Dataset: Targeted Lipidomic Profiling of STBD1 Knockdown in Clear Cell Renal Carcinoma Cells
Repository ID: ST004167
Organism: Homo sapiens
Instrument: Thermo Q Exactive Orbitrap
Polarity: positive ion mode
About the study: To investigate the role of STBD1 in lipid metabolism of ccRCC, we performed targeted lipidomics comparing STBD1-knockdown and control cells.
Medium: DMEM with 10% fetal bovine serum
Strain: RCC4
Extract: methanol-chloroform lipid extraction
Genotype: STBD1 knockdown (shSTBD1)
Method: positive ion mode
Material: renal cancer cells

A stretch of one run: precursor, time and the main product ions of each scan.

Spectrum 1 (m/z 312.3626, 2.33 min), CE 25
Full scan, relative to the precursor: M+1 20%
312.3624 999
102.0425 26
96.0057 20

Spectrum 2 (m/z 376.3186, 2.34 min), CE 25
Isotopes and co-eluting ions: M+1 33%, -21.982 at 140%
376.3187 999
108.0998 51

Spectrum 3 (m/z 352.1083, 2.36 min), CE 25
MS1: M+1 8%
169.1384 32
162.0070 30
102.1283 999

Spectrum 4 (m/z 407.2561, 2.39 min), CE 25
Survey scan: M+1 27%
407.2583 660
361.3259 303
215.9194 118
196.2154 157
165.0315 999
135.9109 135
135.8995 122
127.0158 834
76.9138 122

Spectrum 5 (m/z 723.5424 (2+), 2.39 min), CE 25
799.2319 500
515.9717 519
189.6203 475
175.1329 530
117.0914 988
115.0757 744
111.2305 531
99.0809 538
97.4859 549
97.4804 999
87.0444 587
78.7341 427

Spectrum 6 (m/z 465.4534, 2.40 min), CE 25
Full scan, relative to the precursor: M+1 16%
422.4103 427
259.9078 142
146.0463 155
125.1074 999
88.9353 130

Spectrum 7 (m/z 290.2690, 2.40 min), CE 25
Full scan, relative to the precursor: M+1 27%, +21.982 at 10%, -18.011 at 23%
290.2684 999
242.2476 142
226.0647 52
140.9524 50
90.9772 94
89.0604 52

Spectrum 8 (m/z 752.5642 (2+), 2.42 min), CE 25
1272.5349 406
1085.5959 337
735.2211 429
556.7192 320
454.2904 341
422.4815 326
359.1034 309
292.2141 344
250.8971 310
184.0742 373
175.1333 575
134.8887 384
128.1875 289
117.0914 999
115.0758 445
97.4821 563
88.9727 334

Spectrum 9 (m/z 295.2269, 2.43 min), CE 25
295.2278 961
277.2142 535
266.8928 999
137.0585 340
122.1046 315
120.8351 290

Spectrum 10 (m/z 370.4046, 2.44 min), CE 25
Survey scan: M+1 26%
370.4043 999
307.3338 35
185.1703 39
184.4706 33
180.2967 34
105.7789 34
98.2946 33
97.4815 69

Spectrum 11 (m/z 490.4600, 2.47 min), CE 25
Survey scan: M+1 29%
490.4595 999
420.4414 28
377.3394 92
351.3228 295
302.9420 28
140.1438 96
81.9580 26

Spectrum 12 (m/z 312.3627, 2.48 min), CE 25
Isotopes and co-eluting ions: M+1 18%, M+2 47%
312.3623 999
296.9652 35
279.2935 37
241.9513 32

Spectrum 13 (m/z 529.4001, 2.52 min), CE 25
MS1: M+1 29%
529.4025 240
511.3880 104
184.0735 999
104.1075 916
86.0970 114

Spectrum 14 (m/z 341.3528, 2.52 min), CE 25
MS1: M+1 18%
341.3521 999
324.3264 867
270.3155 207
247.1332 143
95.0862 171

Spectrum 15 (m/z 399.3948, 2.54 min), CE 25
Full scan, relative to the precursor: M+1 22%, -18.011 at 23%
399.3939 668
378.8652 120
262.1438 107
154.1584 113
131.9246 128
130.0863 999

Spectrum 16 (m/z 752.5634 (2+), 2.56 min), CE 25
580.8994 734
175.1324 636
157.1224 341
125.7835 278
117.0911 999
115.0753 481
108.0859 471
103.2915 263
97.4826 414

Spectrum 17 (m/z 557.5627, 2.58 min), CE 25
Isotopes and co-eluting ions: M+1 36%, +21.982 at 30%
557.5624 999
315.8546 77
294.9877 73
291.7217 70
284.2957 456
262.9230 58
256.2631 464

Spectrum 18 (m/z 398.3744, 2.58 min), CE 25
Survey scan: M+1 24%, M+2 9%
347.0698 889
244.7928 754
243.1499 999
105.9774 787
77.9177 708

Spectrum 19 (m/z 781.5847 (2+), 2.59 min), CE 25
1163.9894 241
470.7673 297
414.1054 295
321.7831 229
302.1065 230
221.3803 234
175.1333 725
170.1117 220
117.0916 999
116.9935 217
115.0760 478
108.0858 287
99.0810 364
97.4846 332
97.4794 316
87.0449 281
82.8131 225
79.3988 217

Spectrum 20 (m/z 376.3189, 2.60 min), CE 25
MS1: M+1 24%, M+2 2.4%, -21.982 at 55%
376.3190 999
207.2412 6

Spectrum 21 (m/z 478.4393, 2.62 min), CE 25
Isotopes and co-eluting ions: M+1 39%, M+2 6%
478.4388 999
314.0555 43
189.1383 42
165.1398 43
97.8727 46
85.0147 41

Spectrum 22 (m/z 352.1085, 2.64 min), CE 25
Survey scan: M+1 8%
292.2780 38
209.1237 41
128.1273 43
102.1283 999

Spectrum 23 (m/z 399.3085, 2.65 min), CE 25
399.3081 999
321.7532 71
130.0864 274

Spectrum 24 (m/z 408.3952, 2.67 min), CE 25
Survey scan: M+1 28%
408.3944 999
391.3685 789
390.3834 608
379.8298 152
312.2378 125
303.0151 113
196.9146 111
139.0870 643
114.1440 115

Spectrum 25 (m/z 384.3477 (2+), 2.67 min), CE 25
654.5641 414
627.4035 403
580.8111 999
338.3408 902
316.8683 751
266.8943 732
260.3426 441
255.6299 421
163.5512 401
161.9775 408
145.2104 532
97.4828 632
85.4446 413
81.7914 418

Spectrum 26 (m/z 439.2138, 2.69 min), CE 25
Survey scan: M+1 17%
233.7323 87
177.2229 79
102.1282 999
88.1130 404

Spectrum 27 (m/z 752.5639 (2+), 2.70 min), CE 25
1330.1686 269
781.8645 266
309.1913 222
233.1740 463
196.0987 222
175.1328 644
129.0685 217
117.0914 999
115.0751 506
108.0860 371
97.4845 684
97.4783 484
96.5254 208
87.9600 264
87.0449 330

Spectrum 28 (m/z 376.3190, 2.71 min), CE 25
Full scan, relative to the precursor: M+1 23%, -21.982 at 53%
376.3186 999
178.0661 40

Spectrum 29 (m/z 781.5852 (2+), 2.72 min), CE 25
710.3340 232
244.4736 220
233.1751 685
184.0742 361
175.1330 824
157.1226 251
133.2501 305
120.4148 244
117.0914 999
115.0756 854
108.0861 287
101.0962 329
99.4250 210
99.0810 261
97.4856 292
97.4802 352
87.0447 413
85.9175 234

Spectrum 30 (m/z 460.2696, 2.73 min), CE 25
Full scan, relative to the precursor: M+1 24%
149.6553 181
139.3411 169
135.0804 201
119.0859 999
97.4844 189

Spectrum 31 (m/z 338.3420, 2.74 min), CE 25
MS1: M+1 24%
338.3411 999
321.3159 294
303.3056 269
247.2418 154
229.2319 140
163.1493 147
149.1325 142
142.1222 137
123.1167 163
121.1019 134
114.0917 139
111.1171 125
109.1020 133
97.1020 187
95.0861 201
88.1129 358
83.0864 326
81.0704 134

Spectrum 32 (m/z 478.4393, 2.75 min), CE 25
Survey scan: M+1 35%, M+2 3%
478.4394 999
97.4811 142

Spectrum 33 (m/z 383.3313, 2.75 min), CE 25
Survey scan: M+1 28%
383.3305 999
372.7233 76
154.8461 74
81.0704 80
78.0582 67

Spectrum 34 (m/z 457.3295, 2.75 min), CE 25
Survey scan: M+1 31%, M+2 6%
457.3297 999
333.1458 45
246.2453 70
212.2379 186
168.1872 53
140.8172 56
139.0068 49
126.9063 54
82.0352 51

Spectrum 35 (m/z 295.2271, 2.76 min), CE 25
295.2256 449
266.8930 999
150.9805 219
96.9222 252

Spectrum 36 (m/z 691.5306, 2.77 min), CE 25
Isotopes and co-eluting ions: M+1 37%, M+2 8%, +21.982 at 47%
691.5301 999
453.2994 31
379.2633 42
279.2745 18
235.1217 15
178.8122 16
111.0174 15
90.9682 14

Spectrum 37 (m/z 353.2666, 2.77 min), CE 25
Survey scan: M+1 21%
353.2675 999
330.9214 179
284.8238 141
184.6297 125
152.4419 166
97.4821 370
75.2746 127

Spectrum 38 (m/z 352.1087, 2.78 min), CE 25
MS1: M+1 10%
319.8334 72
102.1282 999

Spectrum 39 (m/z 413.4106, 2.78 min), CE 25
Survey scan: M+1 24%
413.4092 541
231.3129 107
230.5051 109
153.3423 97
144.1019 999
97.4834 480
81.5407 95

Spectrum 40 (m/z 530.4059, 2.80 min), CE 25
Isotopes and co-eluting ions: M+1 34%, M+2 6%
530.4061 999
432.0547 44
392.0676 41
315.2186 42
228.2323 632
224.7845 54
184.0736 155
167.8394 46
148.1701 41
126.9632 41
105.1107 60
104.1076 124
90.9461 39

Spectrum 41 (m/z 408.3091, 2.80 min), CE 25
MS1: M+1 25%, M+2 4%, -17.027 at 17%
391.3675 999
390.3848 624
250.1785 743
244.8294 220
221.1735 233
195.1223 325
141.1529 208
139.0871 902
94.0266 306
81.0193 677

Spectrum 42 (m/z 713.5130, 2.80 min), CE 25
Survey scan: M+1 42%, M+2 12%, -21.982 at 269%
713.5118 999
435.2898 35
345.6922 25
312.7441 26
301.2111 36
181.9207 24
132.1405 26

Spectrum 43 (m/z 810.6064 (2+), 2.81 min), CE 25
1567.0834 320
1506.7931 325
1282.4124 272
1162.4442 293
877.5400 303
730.2937 266
451.1017 302
395.7665 246
251.3204 251
233.1721 358
175.1331 763
117.0913 999
115.0756 350
108.0863 435
99.0810 548
97.4803 506
87.0448 590
82.3100 258

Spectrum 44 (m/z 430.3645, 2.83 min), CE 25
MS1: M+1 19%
251.5217 652
147.1675 554
97.4827 999

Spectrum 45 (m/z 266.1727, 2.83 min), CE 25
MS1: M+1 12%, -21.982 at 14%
266.1728 999
220.1655 19

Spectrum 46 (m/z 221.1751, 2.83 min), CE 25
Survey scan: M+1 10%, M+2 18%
203.1799 125
119.0856 99
108.0420 158
94.0269 652
90.9771 999
81.0192 667
78.0285 97

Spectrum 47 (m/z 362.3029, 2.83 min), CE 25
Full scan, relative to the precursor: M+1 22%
362.3029 999
343.2238 22
287.8650 21
182.7408 20
97.4856 43
97.4795 52
91.6452 19

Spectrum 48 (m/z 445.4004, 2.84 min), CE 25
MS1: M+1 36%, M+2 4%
442.2657 918
346.4678 990
343.8149 975
122.5890 999

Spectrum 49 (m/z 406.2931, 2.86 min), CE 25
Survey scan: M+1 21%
360.3243 258
266.1727 999
248.1620 427

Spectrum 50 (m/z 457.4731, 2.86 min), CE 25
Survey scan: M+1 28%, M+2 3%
457.4743 315
371.7818 47
256.2635 979
228.2323 999
212.2374 196
82.0016 41

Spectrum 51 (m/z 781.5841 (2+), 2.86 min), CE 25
940.2329 144
425.3118 191
405.0147 148
233.1749 418
205.7965 145
200.9599 130
175.1330 580
157.1229 255
131.3998 134
118.0013 113
117.0915 999
115.0758 413
108.0861 164
99.0812 252
97.4836 140
87.0447 405

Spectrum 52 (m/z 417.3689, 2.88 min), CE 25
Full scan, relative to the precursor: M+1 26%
375.2133 562
368.2729 591
345.8468 578
304.9607 496
291.1983 588
120.0892 593
119.0854 724
118.9157 497
81.0706 999

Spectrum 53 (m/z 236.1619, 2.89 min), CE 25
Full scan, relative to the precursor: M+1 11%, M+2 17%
236.1625 999
230.9655 65
227.9353 71
90.9771 57

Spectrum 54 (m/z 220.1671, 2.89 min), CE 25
220.1689 999
95.8807 186
90.9771 647
87.8975 164

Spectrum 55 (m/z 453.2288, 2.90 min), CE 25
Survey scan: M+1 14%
362.2080 71
316.8722 92
210.0159 57
102.1282 999

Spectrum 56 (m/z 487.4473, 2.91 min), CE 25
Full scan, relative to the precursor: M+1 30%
366.2903 261
147.1761 201
102.1282 999

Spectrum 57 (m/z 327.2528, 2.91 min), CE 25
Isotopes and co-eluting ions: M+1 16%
327.2511 902
218.7456 493
162.9691 427
129.8695 430
127.1117 884
109.1015 762
89.0605 999
81.0705 607
79.9844 560

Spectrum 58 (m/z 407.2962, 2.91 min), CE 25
407.2939 552
391.0409 169
386.3241 165
361.3270 483
315.6833 177
267.1768 999
266.1721 846
249.1651 559
248.1618 395
186.1815 159

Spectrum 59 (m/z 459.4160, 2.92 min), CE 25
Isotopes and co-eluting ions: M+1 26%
392.9585 502
241.8943 481
159.1865 514
134.4555 541
118.8295 566
97.4827 999

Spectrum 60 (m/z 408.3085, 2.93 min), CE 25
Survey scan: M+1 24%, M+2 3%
406.2936 46
266.1727 240
250.1779 918
248.1620 75
236.1626 53
221.1753 302
206.1521 146
192.1362 80
178.1203 183
164.1049 131
150.0894 112
136.0737 123
122.0577 70
108.0424 87
95.0346 38
94.0271 289
81.0193 999

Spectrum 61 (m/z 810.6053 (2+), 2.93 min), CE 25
558.4181 196
434.5716 201
241.4113 194
233.1744 474
227.1995 364
221.5512 222
175.1330 997
159.1389 218
157.1224 269
117.0915 999
115.0756 599
112.4308 194
108.7759 208
108.0860 316
101.0967 361
99.0811 337
97.4809 297
87.0445 411

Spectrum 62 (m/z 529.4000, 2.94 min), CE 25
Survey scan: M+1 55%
529.3984 280
184.0737 999
111.0022 103
104.1075 844
89.0963 94

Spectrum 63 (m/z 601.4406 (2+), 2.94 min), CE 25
1193.1901 221
376.6343 244
278.6474 205
265.7922 197
228.3107 203
172.8089 189
133.0863 495
130.3735 183
124.3162 175
117.0917 206
114.6198 186
97.4848 285
97.4795 284
93.5465 181
89.5221 169
89.0603 999
80.0411 192

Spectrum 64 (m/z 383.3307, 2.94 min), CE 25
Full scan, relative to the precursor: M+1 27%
383.3313 999
366.3741 133
298.7179 82
159.0839 80
114.0920 730

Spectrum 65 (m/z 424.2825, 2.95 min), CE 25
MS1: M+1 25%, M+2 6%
418.6683 304
403.2550 310
308.3060 288
285.0419 284
237.1482 326
198.1524 265
171.0261 249
132.8889 273
96.9929 999

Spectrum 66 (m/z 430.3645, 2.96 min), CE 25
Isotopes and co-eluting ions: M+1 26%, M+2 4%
395.8653 901
358.3691 946
337.0667 916
322.1350 948
202.0501 999
154.8503 850
120.0615 868
116.9552 784
91.9765 886

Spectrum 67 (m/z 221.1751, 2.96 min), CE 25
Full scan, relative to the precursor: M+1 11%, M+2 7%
176.8250 142
137.0288 132
108.0418 209
94.0269 793
90.9772 999
81.0193 654

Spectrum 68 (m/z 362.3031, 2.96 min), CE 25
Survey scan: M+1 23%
362.3029 999
313.0050 26
158.9639 25
79.0504 26

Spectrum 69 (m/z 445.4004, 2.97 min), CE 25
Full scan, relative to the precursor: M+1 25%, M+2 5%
359.0293 999
187.2426 811
156.1062 757
118.3645 760

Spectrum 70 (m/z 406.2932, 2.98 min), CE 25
406.2920 409
389.1992 53
360.3232 541
266.1729 999
248.1623 520
238.8485 50
180.1129 48
163.1214 46
122.1126 47

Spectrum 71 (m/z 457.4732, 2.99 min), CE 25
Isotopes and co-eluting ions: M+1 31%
457.4713 271
284.2960 80
256.2636 770
228.2325 999
200.2022 64

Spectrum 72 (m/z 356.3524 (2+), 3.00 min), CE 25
590.3890 79
580.9192 157
580.8281 232
471.7289 76
448.5544 82
403.3536 77
387.5714 57
356.3525 705
338.3427 999
332.9172 100
218.2405 69
199.3263 65
135.5175 69
129.6008 63
97.4847 104
80.8396 75

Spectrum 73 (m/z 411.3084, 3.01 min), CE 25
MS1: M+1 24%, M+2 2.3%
411.3085 999
408.0055 16
318.8336 16
241.8515 17
191.0600 15
139.1682 14
83.9334 15

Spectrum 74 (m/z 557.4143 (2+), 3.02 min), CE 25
708.1085 445
541.6343 437
282.7731 437
240.9343 398
210.9779 453
197.6529 464
147.9080 419
133.0858 999
127.2800 362
101.8774 398
100.2699 401
97.4844 431
97.4788 360
89.0603 937
75.7588 346
